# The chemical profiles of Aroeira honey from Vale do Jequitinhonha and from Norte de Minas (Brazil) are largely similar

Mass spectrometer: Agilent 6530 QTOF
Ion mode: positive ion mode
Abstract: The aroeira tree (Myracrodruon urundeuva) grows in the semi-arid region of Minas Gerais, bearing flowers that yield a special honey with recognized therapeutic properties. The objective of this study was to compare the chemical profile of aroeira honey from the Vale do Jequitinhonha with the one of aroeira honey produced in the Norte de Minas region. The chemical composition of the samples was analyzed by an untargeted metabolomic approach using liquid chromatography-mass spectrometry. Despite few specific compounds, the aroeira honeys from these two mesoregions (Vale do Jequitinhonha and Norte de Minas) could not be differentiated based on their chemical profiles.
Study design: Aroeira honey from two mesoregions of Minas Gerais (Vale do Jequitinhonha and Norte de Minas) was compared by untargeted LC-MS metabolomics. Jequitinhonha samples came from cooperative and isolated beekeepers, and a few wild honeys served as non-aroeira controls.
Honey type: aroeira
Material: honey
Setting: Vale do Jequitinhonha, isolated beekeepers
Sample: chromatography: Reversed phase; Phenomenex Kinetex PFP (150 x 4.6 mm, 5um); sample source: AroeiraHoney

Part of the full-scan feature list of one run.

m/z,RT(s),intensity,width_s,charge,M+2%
441.802,460,1.3e3,49,1,-
160.110,460,1.0e3,7,-,-
247.145,461,2.0e3,3,-,-
208.097,461,1.5e3,8,-,-
162.091,461,1.5e3,9,-,-
193.097,461,1.4e3,4,-,-
122.968,461,1.3e3,10,-,-
281.134,461,9.7e2,5,-,-
334.126,462,1.7e3,8,-,-
381.144,462,4.1e3,130,1,-
501.157,462,2.2e3,5,-,-
389.177,462,1.3e3,9,1,-
396.101,462,1.2e3,6,-,-
281.138,463,1.1e3,3,-,-
391.206,463,1.1e3,8,-,-
121.085,463,1.0e3,7,-,-
121.030,463,2.2e3,17,-,-
127.039,463,1.9e3,10,-,-
161.063,463,1.7e3,15,-,-
309.101,463,1.6e3,4,-,-
351.078,463,1.0e3,3,-,-
141.003,463,9.6e2,19,-,-
141.957,464,1.1e3,5,-,-
135.047,464,1.1e3,3,-,-
202.124,464,9.9e2,7,-,-
277.098,464,1.0e3,3,-,-
312.144,465,3.1e3,11,-,-
266.138,465,2.3e3,3,1,-
217.108,465,1.4e3,4,-,-
402.114,465,1.4e3,7,-,-
132.044,465,1.1e3,7,-,-
296.148,465,9.6e2,6,-,-
196.097,465,2.6e3,11,-,-
138.964,465,1.2e3,10,-,-
285.087,465,1.0e3,5,-,-
309.096,466,2.5e3,7,-,-
287.066,466,1.5e3,4,-,-
219.077,466,1.4e3,3,-,-
170.998,466,1.1e3,4,-,-
178.089,466,1.1e3,5,-,-
